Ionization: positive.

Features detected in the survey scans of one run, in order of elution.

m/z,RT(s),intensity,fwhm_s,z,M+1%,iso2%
340.813,34,2.4e1,7,-,-,-
384.837,35,5.8e1,9,-,-,-
383.832,36,4.8e1,4,-,-,-
339.813,37,3.5e1,12,-,-,-
490.740,37,2.5e1,5,-,-,-
383.843,37,5.7e1,4,-,-,-
187.981,37,3.1e1,4,-,-,-
100.956,37,3.0e1,9,-,-,-
147.942,38,9.3e1,21,-,-,-
381.832,38,3.6e1,9,-,-,-
146.956,38,3.4e1,7,-,-,-
144.960,38,3.2e1,7,-,-,-
297.079,38,8.0e1,33,-,-,-
185.985,38,4.1e1,22,-,-,-
188.975,38,3.9e1,17,-,-,-
298.851,38,2.3e1,5,-,-,-
385.840,39,4.7e1,3,-,-,-
343.810,39,3.2e1,9,-,-,-
155.968,39,2.5e1,6,-,-,-
142.959,39,3.5e1,3,-,-,-
223.061,39,3.0e1,8,-,-,-
345.815,39,2.5e1,6,-,-,-
112.958,39,2.3e1,5,-,-,-
149.022,41,3.0e1,4,-,-,-
243.013,43,1.0e2,3,-,-,-
215.920,43,8.3e1,4,-,-,-
720.768,43,8.3e1,4,-,-,-
562.804,43,8.2e1,2,-,-,-
244.004,43,6.9e1,3,-,-,-
833.741,43,6.5e1,3,-,-,-
548.825,43,5.2e1,3,-,-,-
653.789,43,5.1e1,3,-,-,-
286.916,43,4.9e1,4,-,-,-
502.839,43,4.4e1,4,-,-,-
847.728,43,3.9e1,3,-,-,-
102.970,43,2.9e1,4,-,-,-
559.839,43,9.8e1,4,-,-,-
313.916,43,9.7e1,4,-,-,-
576.818,43,9.6e1,3,-,-,-
415.873,43,9.4e1,4,-,-,-
690.789,43,9.0e1,4,-,-,-
382.921,43,7.9e1,3,-,-,-
644.824,43,7.3e1,3,-,-,-
529.854,43,7.1e1,4,-,-,-
790.758,43,7.1e1,4,1,70,-
202.932,43,6.6e1,4,-,-,-
848.721,43,6.2e1,3,-,-,-
284.918,43,5.9e1,4,-,-,-
773.762,43,5.6e1,3,-,-,-
680.787,43,5.5e1,4,-,-,-
753.760,43,5.4e1,3,-,-,-
152.035,43,5.3e1,4,-,-,-
731.772,43,5.1e1,3,-,-,-
697.777,43,4.9e1,4,-,-,-
820.736,43,4.6e1,4,-,-,-
581.813,43,4.5e1,3,-,-,-
258.991,43,4.4e1,3,-,-,-
468.870,43,4.4e1,2,-,-,-
889.711,43,4.3e1,3,-,-,-
649.782,43,4.1e1,3,-,-,-
862.724,43,4.1e1,3,-,-,-
129.980,43,4.0e1,4,-,-,-
835.720,43,4.0e1,4,-,-,-
836.739,43,3.9e1,3,-,-,-
147.933,43,3.8e1,6,-,-,-
566.808,43,3.6e1,3,-,-,-
875.718,43,3.6e1,3,-,-,-
884.722,43,3.6e1,3,-,-,-
218.908,44,9.8e1,4,-,-,-
672.824,44,9.6e1,3,-,-,-
130.965,44,9.4e1,5,-,-,-
575.820,44,9.1e1,4,-,-,-
592.804,44,9.1e1,2,-,-,-
660.809,44,9.1e1,4,-,-,-
689.787,44,8.2e1,4,-,-,-
429.846,44,8.1e1,3,-,-,-
384.917,44,8.1e1,4,-,-,-
645.805,44,7.3e1,4,-,-,-
694.770,44,6.9e1,4,-,-,-
632.797,44,6.6e1,3,-,-,-
818.757,44,6.6e1,3,-,-,-
540.861,44,6.5e1,3,-,-,-
754.760,44,6.2e1,3,-,-,-
746.761,44,5.9e1,3,1,73,-
532.837,44,5.8e1,3,-,-,-
806.744,44,5.8e1,4,1,60,-
698.773,44,5.8e1,3,1,71,-
130.019,44,5.3e1,4,-,-,-
630.811,44,5.3e1,3,-,-,-
431.846,44,5.3e1,4,-,-,-
767.762,44,5.2e1,3,-,-,-
597.807,44,5.1e1,3,-,-,-
827.735,44,4.9e1,3,1,71,-
708.768,44,4.9e1,4,-,-,-
512.871,44,4.8e1,3,-,-,-
749.758,44,4.7e1,4,-,-,-
869.725,44,4.5e1,3,-,-,-
332.887,44,4.5e1,3,-,-,-
811.758,44,4.5e1,3,-,-,-
864.710,44,4.4e1,3,-,-,-
932.710,44,4.3e1,3,-,-,-
777.752,44,4.3e1,4,-,-,-
383.924,44,4.3e1,2,-,-,-
799.746,44,3.7e1,2,-,-,-
805.741,44,3.6e1,3,-,-,-
782.751,44,3.6e1,4,-,-,-
721.758,44,3.6e1,4,-,-,-
701.771,44,3.5e1,4,-,-,-
976.690,44,3.5e1,3,-,-,-
880.721,44,2.9e1,3,-,-,-
674.796,44,1.0e2,3,-,-,-
546.828,44,8.6e1,4,-,-,-
654.843,44,8.6e1,3,-,-,-
816.757,44,8.1e1,3,-,-,-
772.762,44,6.9e1,4,-,-,-
255.939,44,6.7e1,3,-,-,-
580.803,44,5.9e1,3,-,-,-
542.854,44,5.9e1,3,-,-,-
730.774,44,5.7e1,2,-,-,-
755.762,44,5.2e1,3,-,-,-
802.767,44,5.1e1,2,-,-,-
216.910,44,5.1e1,5,-,-,-
789.746,44,4.8e1,4,-,-,-
631.794,44,4.6e1,4,-,-,-
722.768,44,4.5e1,3,-,-,-
963.688,44,4.2e1,3,-,-,-
930.713,44,3.5e1,3,-,-,-
145.016,45,5.8e1,4,-,-,-
724.766,45,4.3e1,4,-,-,-
516.846,45,3.9e1,3,-,-,-
877.716,45,3.7e1,4,-,-,-
831.736,45,3.4e1,2,-,-,-
146.164,45,9.0e1,4,-,-,-
564.801,46,1.0e2,4,-,-,-
1104.455,47,9.9e1,3,-,-,-
1126.451,47,9.1e1,4,-,-,-
1186.413,47,9.0e1,4,-,-,-
1018.494,47,8.9e1,2,-,-,-
918.543,47,8.7e1,2,-,-,-
1072.469,47,8.3e1,2,-,-,-
986.519,47,8.3e1,4,-,-,-
1074.472,47,7.6e1,3,-,-,-
1474.279,47,7.6e1,2,-,-,-
1152.445,47,7.5e1,4,-,-,-
1300.383,48,1.0e2,3,-,-,-
1388.327,48,1.0e2,3,-,-,-
1218.400,48,1.0e2,2,-,-,-
1198.429,48,1.0e2,4,-,-,-
1262.384,48,1.0e2,3,-,-,-
1308.359,48,9.8e1,3,-,-,-
1124.448,48,9.7e1,2,-,-,-
1190.424,48,9.6e1,2,-,-,-
1340.345,48,9.2e1,3,-,-,-
1212.404,48,8.9e1,5,-,-,-
1402.328,48,8.8e1,4,-,-,-
1085.461,48,8.5e1,4,-,-,-
1196.424,48,8.4e1,2,-,-,-
1420.308,48,8.3e1,2,-,-,-
1358.339,48,8.1e1,2,-,-,-
1438.309,48,7.9e1,3,-,-,-
1242.393,48,7.8e1,3,-,-,-
1432.312,48,7.7e1,3,-,-,-
1286.383,48,7.4e1,2,-,-,-
1436.307,48,6.8e1,5,-,-,-
1386.336,48,1.0e2,3,-,-,-
1274.379,48,9.5e1,2,-,-,-
1368.352,48,9.3e1,2,-,-,-
1204.412,48,9.3e1,2,-,-,-
1321.374,48,8.3e1,3,-,-,-
1418.316,48,8.2e1,3,-,-,-
1364.354,48,7.3e1,3,-,-,-
1229.413,48,6.7e1,2,-,-,-
1251.386,48,6.3e1,4,-,-,-
1337.372,49,8.4e1,5,-,-,-
1332.362,49,8.3e1,3,-,-,-
1323.356,49,7.0e1,4,1,112,-
1453.314,49,6.3e1,4,-,-,-
1133.455,49,1.0e2,4,-,-,-
1234.424,49,9.9e1,4,-,-,-
1083.488,49,9.9e1,3,-,-,-
1097.476,49,9.7e1,3,-,-,-
1454.306,49,9.4e1,6,-,-,-
1111.457,49,9.4e1,4,-,-,-
1254.399,49,8.9e1,5,-,-,-
1339.357,49,7.2e1,2,-,-,-
1313.364,49,7.1e1,4,-,-,-
1243.406,49,7.0e1,4,-,-,-
1012.511,50,1.0e2,4,-,-,-
1113.463,50,7.8e1,3,-,-,-
270.198,51,9.6e1,4,-,-,-
120.065,51,6.5e1,10,-,-,-
1118.532,51,4.2e1,4,-,-,-
313.791,51,8.8e1,4,-,-,-
102.053,51,8.7e1,8,-,-,-
324.918,51,8.0e1,3,-,-,-
829.677,51,7.3e1,4,-,-,-
223.970,51,6.7e1,4,-,-,-
362.874,51,6.5e1,3,-,-,-
1033.558,51,5.9e1,2,-,-,-
627.769,51,5.3e1,4,-,-,-
